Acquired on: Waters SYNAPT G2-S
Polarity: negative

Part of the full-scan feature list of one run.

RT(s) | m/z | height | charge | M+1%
781 | 835.576 | 3.8e2 | - | -
781 | 928.574 | 3.1e2 | - | -
782 | 200.996 | 9.7e2 | - | -
782 | 465.307 | 5.2e2 | - | -
783 | 400.916 | 3.3e2 | - | -
784 | 266.151 | 4.9e2 | - | -
784 | 255.234 | 3.9e2 | - | -
786 | 268.039 | 3.1e2 | - | -
789 | 465.303 | 3.9e2 | - | -
790 | 327.127 | 5.4e2 | - | -
790 | 129.975 | 4.3e2 | - | -
792 | 326.188 | 3.0e2 | - | -
793 | 865.505 | 2.6e3 | 1 | 44
793 | 439.380 | 6.4e2 | - | -
794 | 339.202 | 6.2e2 | - | -
795 | 826.565 | 9.3e2 | 1 | 66
795 | 397.227 | 4.1e2 | - | -
796 | 232.976 | 4.0e3 | - | -
796 | 415.226 | 1.7e3 | 1 | 23
796 | 214.966 | 1.5e3 | - | -
796 | 144.923 | 9.2e2 | - | -
796 | 135.971 | 8.9e2 | - | -
796 | 146.966 | 6.4e2 | - | -
796 | 168.990 | 5.5e2 | - | -
796 | 483.274 | 5.3e2 | - | -
796 | 179.035 | 3.8e2 | - | -
796 | 218.985 | 3.8e2 | - | -
796 | 279.233 | 3.4e2 | - | -
796 | 196.984 | 3.2e2 | - | -
798 | 258.992 | 4.0e3 | 1 | 10
798 | 336.031 | 3.3e3 | - | -
798 | 160.018 | 3.3e3 | - | -
798 | 199.007 | 3.1e3 | - | -
798 | 166.000 | 2.8e3 | - | -
798 | 383.082 | 2.7e3 | - | -
798 | 268.038 | 2.6e3 | - | -
798 | 215.001 | 2.6e3 | - | -
798 | 349.003 | 2.3e3 | - | -
798 | 352.027 | 2.3e3 | - | -
798 | 231.015 | 2.1e3 | - | -
798 | 254.958 | 1.9e3 | - | -
798 | 121.029 | 1.8e3 | - | -
798 | 228.010 | 1.7e3 | - | -
798 | 416.996 | 1.6e3 | - | -
798 | 206.986 | 1.5e3 | - | -
798 | 280.975 | 1.5e3 | - | -
798 | 472.945 | 1.3e3 | - | -
798 | 369.030 | 1.2e3 | - | -
798 | 432.992 | 1.2e3 | - | -
798 | 428.961 | 1.2e3 | - | -
798 | 252.044 | 1.1e3 | - | -
798 | 450.921 | 1.0e3 | - | -
798 | 452.995 | 9.9e2 | - | -
798 | 230.998 | 9.3e2 | - | -
798 | 253.050 | 9.0e2 | - | -
798 | 450.944 | 8.6e2 | - | -
798 | 270.933 | 7.9e2 | - | -
798 | 456.972 | 7.4e2 | - | -
798 | 168.016 | 7.4e2 | - | -
798 | 359.000 | 7.0e2 | - | -
798 | 296.948 | 6.9e2 | - | -
798 | 236.009 | 6.5e2 | - | -
798 | 149.994 | 6.5e2 | - | -
798 | 153.019 | 6.5e2 | - | -
798 | 117.928 | 5.0e2 | - | -
798 | 541.031 | 3.0e2 | - | -
799 | 571.291 | 9.2e2 | - | -
799 | 348.895 | 7.4e2 | - | -
799 | 102.956 | 5.7e2 | - | -
799 | 599.320 | 5.4e2 | - | -
799 | 238.930 | 5.4e2 | - | -
799 | 499.185 | 3.4e2 | - | -
800 | 595.290 | 9.0e2 | - | -
800 | 433.238 | 4.0e2 | - | -
801 | 192.929 | 2.1e3 | - | -
802 | 319.890 | 1.6e3 | - | -
802 | 468.820 | 6.2e2 | - | -
802 | 178.949 | 6.2e2 | - | -
802 | 189.931 | 4.7e2 | - | -
802 | 450.845 | 4.6e2 | - | -
803 | 500.229 | 5.1e2 | - | -
804 | 955.458 | 1.1e3 | 1 | 35
807 | 232.976 | 6.1e2 | - | -
807 | 529.068 | 3.6e2 | - | -
808 | 200.986 | 7.0e2 | - | -
808 | 164.927 | 5.7e2 | - | -
808 | 186.857 | 5.1e2 | - | -
808 | 337.038 | 4.5e2 | - | -
808 | 199.006 | 3.9e2 | - | -
808 | 321.889 | 3.8e2 | - | -
808 | 189.932 | 3.0e2 | - | -
810 | 310.858 | 9.5e2 | - | -
810 | 321.043 | 9.0e2 | - | -
810 | 162.839 | 6.1e2 | - | -
810 | 408.789 | 4.8e2 | - | -
810 | 184.877 | 4.4e2 | - | -
810 | 128.878 | 4.0e2 | - | -
811 | 180.899 | 1.7e3 | - | -
811 | 150.915 | 1.1e3 | - | -
811 | 200.995 | 1.1e3 | - | -
